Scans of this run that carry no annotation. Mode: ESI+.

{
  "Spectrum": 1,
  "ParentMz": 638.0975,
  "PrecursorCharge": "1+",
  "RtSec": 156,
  "ions": [[132.0659, 281], [160.0605, 1000], [161.0639, 73], [293.0981, 619], [294.1015, 81], [347.0183, 61]]
}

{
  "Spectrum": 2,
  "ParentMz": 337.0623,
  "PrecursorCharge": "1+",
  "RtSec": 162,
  "ions": [[62.9822, 15], [91.8909, 19], [119.9690, 14], [132.0036, 150], [138.0531, 61], [146.0194, 30], [160.0347, 35], [164.0296, 21], [175.0459, 70], [178.0093, 68], [197.0772, 28], [203.0773, 126], [204.0248, 251], [215.0877, 59], [217.0567, 45], [221.0877, 57], [224.0893, 19], [233.0512, 52], [235.0668, 21], [247.0669, 46], [261.0464, 34], [265.0650, 31], [267.0457, 24], [279.0569, 174], [280.0604, 29], [289.0614, 44], [311.8238, 16], [317.0563, 173], [337.0627, 1000]]
}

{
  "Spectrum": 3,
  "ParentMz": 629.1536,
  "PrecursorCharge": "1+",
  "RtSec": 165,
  "ions": [[160.0604, 46], [204.0246, 57], [279.0569, 42], [293.0979, 40], [315.0799, 133], [337.0624, 1000], [338.0663, 102]]
}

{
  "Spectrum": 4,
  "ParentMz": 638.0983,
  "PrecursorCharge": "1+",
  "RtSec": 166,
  "ions": [[88.0395, 44], [114.0551, 44], [132.0658, 388], [160.0606, 1000], [161.0640, 82], [293.0983, 662], [294.1017, 92], [347.0172, 57]]
}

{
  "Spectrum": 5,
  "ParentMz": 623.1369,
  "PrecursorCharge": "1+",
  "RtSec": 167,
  "ions": [[93.9780, 44], [97.0251, 53], [138.0560, 51], [150.8542, 48], [178.1515, 45], [193.9285, 50], [225.0549, 84], [235.0826, 47], [243.0660, 156], [269.0451, 91], [287.0551, 414], [305.0672, 63], [331.0447, 1000], [332.0490, 195], [349.0558, 114], [361.8789, 52], [399.1435, 53], [481.7200, 54]]
}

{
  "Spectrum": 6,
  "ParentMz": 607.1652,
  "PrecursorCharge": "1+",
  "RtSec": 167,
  "ions": [[54.0524, 45], [68.9138, 61], [114.9944, 53], [133.0504, 59], [150.8519, 63], [160.0606, 90], [193.9245, 62], [206.7909, 55], [267.3221, 56], [293.0977, 125], [311.0886, 61], [315.0664, 366], [315.0820, 1000], [316.0676, 113], [316.0839, 139], [333.7302, 59], [443.7870, 60]]
}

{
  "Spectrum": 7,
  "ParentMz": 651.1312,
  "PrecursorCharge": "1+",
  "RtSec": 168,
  "ions": [[269.0487, 56], [315.0801, 1000], [316.0838, 128], [359.0458, 294], [360.0474, 56], [369.2266, 41]]
}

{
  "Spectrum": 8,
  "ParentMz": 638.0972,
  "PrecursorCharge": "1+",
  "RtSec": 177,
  "ions": [[132.0659, 326], [160.0606, 1000], [161.0640, 79], [293.0982, 600], [294.1021, 106]]
}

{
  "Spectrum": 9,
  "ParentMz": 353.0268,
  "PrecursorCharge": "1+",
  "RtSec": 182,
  "ions": [[59.9765, 50], [70.0460, 53], [88.0761, 57], [96.9574, 181], [101.0406, 64], [165.9792, 102], [182.7796, 62], [183.9900, 120], [186.0054, 96], [215.0872, 75], [226.0174, 58], [251.0093, 131], [261.2893, 71], [265.0476, 139], [293.0067, 68], [293.0248, 62], [301.8298, 64], [309.0371, 137], [317.0568, 184], [353.0263, 1000]]
}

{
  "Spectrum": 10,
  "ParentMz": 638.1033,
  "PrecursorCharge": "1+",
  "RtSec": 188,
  "ions": [[78.9949, 43], [91.8912, 66], [106.8677, 45], [132.0660, 376], [160.0607, 1000], [161.0641, 138], [186.9512, 42], [257.1068, 46], [261.0831, 45], [281.2928, 45], [293.0980, 716], [294.1016, 101], [325.3810, 55], [340.2890, 57], [347.0170, 61], [455.1325, 45], [527.5929, 47]]
}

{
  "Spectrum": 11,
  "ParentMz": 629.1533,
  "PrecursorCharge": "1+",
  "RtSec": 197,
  "ions": [[204.0249, 73], [315.0802, 217], [337.0623, 1000], [338.0664, 123]]
}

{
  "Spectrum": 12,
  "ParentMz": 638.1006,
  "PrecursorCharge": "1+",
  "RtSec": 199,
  "ions": [[128.0951, 44], [132.0661, 348], [160.0606, 1000], [161.0641, 48], [167.7896, 40], [171.1818, 41], [293.0982, 603], [294.1009, 100], [323.2083, 47], [591.1348, 61]]
}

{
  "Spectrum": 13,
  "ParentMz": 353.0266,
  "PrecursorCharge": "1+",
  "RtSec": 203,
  "ions": [[70.9882, 63], [96.9574, 231], [101.0600, 92], [131.8579, 61], [136.1417, 61], [165.9793, 115], [167.9946, 130], [180.7953, 79], [183.9901, 77], [186.0054, 141], [203.8473, 59], [212.0198, 78], [251.0086, 100], [265.0475, 151], [309.0375, 178], [317.0561, 209], [353.0265, 1000]]
}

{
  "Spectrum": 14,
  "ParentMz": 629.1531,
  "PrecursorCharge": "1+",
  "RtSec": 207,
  "ions": [[204.0248, 82], [315.0803, 164], [337.0625, 1000], [338.0662, 120]]
}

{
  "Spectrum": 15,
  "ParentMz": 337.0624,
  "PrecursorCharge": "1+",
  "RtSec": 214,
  "ions": [[62.9822, 19], [103.9845, 13], [132.0035, 131], [138.0529, 67], [146.0191, 50], [160.0347, 24], [164.0296, 22], [175.0458, 68], [178.0090, 49], [182.0429, 19], [189.0618, 17], [190.0093, 15], [203.0773, 120], [204.0247, 279], [204.0809, 13], [209.7902, 12], [217.0564, 58], [221.0506, 17], [221.0880, 54], [233.0512, 44], [235.0677, 14], [247.0665, 57], [261.0465, 29], [265.0653, 22], [279.0566, 149], [289.0613, 16], [317.0552, 54], [337.0625, 1000]]
}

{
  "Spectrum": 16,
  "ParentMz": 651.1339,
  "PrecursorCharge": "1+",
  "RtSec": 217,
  "ions": [[269.0491, 56], [315.0801, 1000], [316.0837, 100], [359.0449, 443], [360.0485, 44]]
}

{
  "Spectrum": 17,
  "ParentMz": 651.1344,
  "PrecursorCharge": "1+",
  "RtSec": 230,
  "ions": [[182.0424, 51], [269.0483, 42], [315.0804, 1000], [316.0847, 114], [359.0448, 386]]
}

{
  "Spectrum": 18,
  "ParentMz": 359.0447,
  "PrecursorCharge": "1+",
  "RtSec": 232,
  "ions": [[62.9822, 63], [67.0683, 20], [112.8680, 19], [132.0039, 66], [138.0532, 30], [146.0198, 30], [199.9913, 156], [204.0248, 114], [226.0077, 23], [255.0335, 100], [257.0487, 40], [269.0485, 436], [270.0524, 37], [285.9680, 22], [287.0592, 124], [301.0392, 112], [315.0539, 29], [339.0388, 69], [359.0449, 1000]]
}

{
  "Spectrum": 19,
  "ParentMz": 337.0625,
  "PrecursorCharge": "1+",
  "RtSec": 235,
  "ions": [[62.9822, 26], [91.8917, 28], [103.9846, 15], [132.0036, 119], [138.0530, 65], [146.0194, 33], [160.0349, 25], [164.0293, 24], [175.0459, 52], [178.0094, 49], [196.2229, 11], [203.0774, 144], [204.0249, 248], [205.0278, 18], [217.0559, 45], [221.0510, 14], [221.0871, 50], [222.0912, 19], [233.0510, 57], [235.0675, 11], [247.0665, 56], [261.0462, 26], [265.0651, 33], [279.0566, 184], [279.6940, 12], [280.0600, 20], [293.0726, 14], [317.0553, 50], [322.3125, 11], [337.0626, 1000]]
}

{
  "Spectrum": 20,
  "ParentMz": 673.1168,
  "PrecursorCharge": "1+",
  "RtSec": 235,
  "ions": [[50.9952, 51], [63.0503, 54], [63.9347, 76], [66.9496, 59], [187.0351, 63], [190.8091, 77], [255.7232, 81], [315.0801, 776], [316.0837, 104], [337.0621, 1000], [338.0638, 101], [381.0263, 302], [382.0321, 104], [388.0129, 71], [430.7177, 78], [536.0529, 84], [546.4564, 77], [607.2697, 81]]
}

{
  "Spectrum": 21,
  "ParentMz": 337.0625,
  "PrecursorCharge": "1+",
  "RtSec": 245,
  "ions": [[52.9270, 15], [55.9154, 14], [72.0811, 15], [104.9921, 15], [129.8927, 16], [132.0037, 132], [138.0530, 54], [146.0194, 52], [164.0294, 40], [175.0459, 65], [178.0092, 55], [186.1156, 18], [203.0772, 111], [204.0248, 328], [204.0814, 20], [205.0289, 23], [217.0564, 46], [221.0876, 60], [233.0516, 43], [236.0370, 20], [247.0556, 20], [247.0674, 59], [265.0645, 34], [277.2752, 16], [279.0565, 186], [317.0574, 59], [337.0626, 1000]]
}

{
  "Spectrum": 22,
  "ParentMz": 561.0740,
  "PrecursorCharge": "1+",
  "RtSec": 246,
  "ions": [[73.0260, 71], [91.8910, 185], [162.8232, 94], [203.0776, 97], [204.0251, 154], [221.0506, 72], [277.3463, 91], [337.0621, 1000], [338.0657, 179], [344.7979, 75], [374.0493, 82], [427.6630, 91], [475.3080, 81]]
}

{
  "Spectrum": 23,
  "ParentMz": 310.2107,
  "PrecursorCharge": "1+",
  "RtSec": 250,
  "ions": [[89.9558, 50], [123.0422, 115], [125.0602, 135], [192.8699, 54], [237.1105, 65], [243.0331, 60], [250.1778, 1000], [251.1813, 174], [296.9647, 50], [305.0645, 47]]
}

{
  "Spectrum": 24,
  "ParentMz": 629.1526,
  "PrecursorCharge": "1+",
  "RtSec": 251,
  "ions": [[91.8918, 53], [204.0244, 45], [315.0798, 146], [337.0624, 1000], [338.0667, 109]]
}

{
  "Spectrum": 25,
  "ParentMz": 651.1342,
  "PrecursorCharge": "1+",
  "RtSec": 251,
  "ions": [[269.0489, 83], [315.0800, 1000], [316.0839, 127], [359.0454, 340]]
}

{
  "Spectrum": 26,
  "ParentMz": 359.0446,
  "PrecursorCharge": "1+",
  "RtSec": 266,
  "ions": [[62.9823, 46], [97.0648, 24], [99.0443, 27], [132.0038, 82], [133.1615, 23], [134.0197, 38], [138.0531, 54], [160.0352, 26], [199.9911, 148], [204.0253, 117], [238.1862, 24], [255.0336, 86], [257.0490, 62], [269.0487, 525], [270.0529, 32], [287.0597, 136], [299.0110, 31], [301.0389, 133], [315.0546, 44], [338.9739, 24], [339.0393, 52], [359.0450, 1000]]
}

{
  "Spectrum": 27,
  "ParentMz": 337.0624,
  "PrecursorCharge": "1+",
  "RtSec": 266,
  "ions": [[62.9822, 22], [72.0811, 11], [132.0036, 118], [138.0532, 46], [146.0192, 43], [148.8276, 10], [150.9906, 12], [160.0351, 18], [164.0299, 32], [175.0459, 44], [178.0094, 41], [203.0773, 93], [204.0248, 235], [205.0284, 19], [217.0562, 49], [221.0875, 69], [233.0514, 53], [247.0665, 47], [261.0461, 25], [265.0649, 20], [279.0568, 117], [293.0726, 19], [317.0562, 20], [318.0597, 11], [331.2124, 12], [337.0625, 1000]]
}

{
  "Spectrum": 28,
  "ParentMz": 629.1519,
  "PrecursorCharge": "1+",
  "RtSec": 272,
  "ions": [[204.0248, 55], [277.2394, 44], [315.0796, 205], [337.0627, 1000], [338.0654, 128], [355.9788, 42], [425.4392, 46], [489.1825, 43], [532.0563, 43], [593.4192, 56]]
}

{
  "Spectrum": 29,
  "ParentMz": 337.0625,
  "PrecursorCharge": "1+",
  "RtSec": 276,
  "ions": [[62.9822, 19], [80.9481, 23], [91.8918, 19], [128.1703, 13], [132.0036, 133], [138.0530, 56], [146.0192, 35], [160.0351, 26], [164.0296, 33], [175.0455, 51], [178.0091, 25], [190.0097, 13], [200.9337, 10], [203.0771, 86], [204.0248, 230], [204.1978, 12], [205.0285, 16], [217.0565, 49], [221.0872, 50], [233.0512, 44], [235.0670, 16], [247.0666, 58], [261.0463, 22], [265.0644, 17], [279.0565, 151], [280.2321, 12], [317.0554, 16], [337.0625, 1000]]
}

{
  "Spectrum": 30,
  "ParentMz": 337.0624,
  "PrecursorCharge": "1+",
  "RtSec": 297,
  "ions": [[59.0262, 20], [62.9822, 47], [77.9866, 19], [80.9481, 49], [82.9449, 24], [95.1215, 20], [104.9207, 21], [132.0036, 106], [138.0531, 69], [146.0191, 44], [164.0298, 33], [167.8370, 23], [175.0460, 70], [178.0093, 43], [192.9087, 22], [203.0773, 128], [204.0248, 310], [209.0981, 24], [217.0565, 41], [221.0878, 75], [221.1988, 20], [233.0515, 29], [247.0669, 57], [249.0715, 20], [261.0462, 21], [279.0562, 126], [279.1102, 24], [282.9312, 25], [332.7062, 25], [337.0624, 1000]]
}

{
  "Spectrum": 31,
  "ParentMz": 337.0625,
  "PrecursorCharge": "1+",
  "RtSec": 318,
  "ions": [[62.9822, 33], [66.0968, 24], [80.9481, 58], [82.9452, 28], [90.9768, 36], [91.8905, 35], [111.1170, 26], [123.1633, 35], [132.0037, 94], [137.1308, 25], [138.0531, 77], [146.0193, 41], [151.0971, 28], [154.9826, 31], [164.0295, 38], [170.9068, 28], [172.8090, 26], [175.0460, 62], [178.0085, 34], [203.0773, 86], [204.0248, 235], [217.0563, 85], [220.1742, 25], [221.0879, 43], [233.0510, 54], [234.1288, 29], [247.0666, 57], [261.0460, 46], [265.0650, 49], [279.0565, 160], [310.2024, 31], [337.0624, 1000]]
}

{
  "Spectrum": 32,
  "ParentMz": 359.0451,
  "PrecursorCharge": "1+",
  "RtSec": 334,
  "ions": [[62.9823, 75], [80.9480, 64], [90.9768, 84], [153.1859, 48], [164.8367, 52], [188.0682, 53], [199.9913, 88], [204.0250, 99], [255.0339, 103], [269.0485, 422], [270.0526, 60], [287.0591, 184], [288.0740, 52], [301.0391, 127], [312.9303, 53], [326.9085, 52], [349.3275, 47], [359.0446, 1000]]
}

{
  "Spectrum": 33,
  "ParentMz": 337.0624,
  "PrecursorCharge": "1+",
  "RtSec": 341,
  "ions": [[62.0398, 37], [62.9822, 39], [74.8778, 40], [80.9481, 166], [82.9451, 97], [90.9768, 78], [97.9658, 47], [117.8660, 44], [130.1148, 42], [132.0036, 149], [138.0529, 90], [140.0687, 52], [144.1772, 43], [146.0191, 80], [152.0032, 44], [175.0454, 60], [178.0097, 53], [203.0766, 63], [204.0248, 292], [221.0878, 83], [247.0676, 80], [279.0565, 252], [337.0625, 1000]]
}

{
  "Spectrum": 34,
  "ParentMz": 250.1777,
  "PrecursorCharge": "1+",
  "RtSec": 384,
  "ions": [[56.0688, 64], [64.0160, 68], [65.0089, 61], [70.9703, 68], [80.9480, 89], [90.9768, 255], [113.8916, 85], [133.0652, 1000], [148.9687, 72], [152.1429, 71], [182.8946, 73], [216.0530, 72], [250.1782, 422]]
}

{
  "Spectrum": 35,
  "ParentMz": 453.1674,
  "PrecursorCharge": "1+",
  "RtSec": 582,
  "ions": [[69.0664, 66], [89.0596, 79], [90.0274, 70], [90.0817, 80], [90.9767, 1000], [116.0420, 76], [158.9644, 107], [166.0087, 74], [231.9988, 71], [236.9071, 70], [238.9077, 102], [362.0260, 196], [363.9892, 89], [379.9566, 72], [453.1680, 253]]
}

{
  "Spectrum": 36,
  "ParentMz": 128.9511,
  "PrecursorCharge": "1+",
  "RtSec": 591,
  "ions": [[77.9990, 74], [86.0065, 73], [87.0042, 1000], [88.9527, 51], [96.0094, 180], [98.0137, 49], [110.0203, 61], [113.9640, 435]]
}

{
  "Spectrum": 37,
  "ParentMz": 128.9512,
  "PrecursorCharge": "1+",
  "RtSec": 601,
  "ions": [[77.9990, 74], [86.0066, 65], [87.0042, 1000], [88.9527, 63], [96.0094, 202], [97.0078, 50], [113.9640, 484]]
}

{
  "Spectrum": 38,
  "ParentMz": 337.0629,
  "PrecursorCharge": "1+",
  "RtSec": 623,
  "ions": [[132.0037, 229], [132.9366, 70], [146.0190, 73], [151.0548, 60], [203.0775, 111], [204.0248, 248], [215.0871, 99], [233.0507, 79], [247.0677, 91], [271.1241, 65], [279.0568, 107], [337.0627, 1000]]
}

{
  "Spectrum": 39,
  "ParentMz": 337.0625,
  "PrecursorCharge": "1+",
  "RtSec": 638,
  "ions": [[55.0695, 43], [61.9837, 38], [91.8922, 52], [115.0339, 54], [132.0034, 166], [178.0091, 68], [197.0770, 124], [203.0772, 176], [204.0248, 248], [215.0878, 70], [217.0561, 73], [247.0665, 59], [267.0461, 75], [279.0567, 164], [290.2545, 52], [317.0569, 100], [337.0625, 1000]]
}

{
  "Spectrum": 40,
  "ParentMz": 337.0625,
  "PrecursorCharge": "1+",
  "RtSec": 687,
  "ions": [[59.9565, 69], [73.9816, 64], [80.9483, 63], [129.9432, 70], [132.0037, 179], [146.0193, 97], [175.0466, 78], [197.0766, 154], [203.0775, 256], [204.0249, 215], [215.0870, 114], [217.2054, 77], [233.0493, 90], [267.0464, 88], [279.0570, 171], [291.9690, 76], [337.0628, 1000]]
}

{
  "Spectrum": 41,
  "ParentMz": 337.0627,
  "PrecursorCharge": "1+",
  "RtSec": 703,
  "ions": [[51.0741, 51], [53.0423, 54], [53.9494, 60], [96.9256, 62], [127.8975, 61], [132.0036, 90], [197.0773, 114], [204.0247, 165], [215.0867, 80], [221.0510, 88], [279.0567, 129], [317.0572, 83], [337.0628, 1000]]
}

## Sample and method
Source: Rattus norvegicus
Instrument: Q Exactive
Run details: sex: female
Title: Nicotine Feeding Response Metabolomics
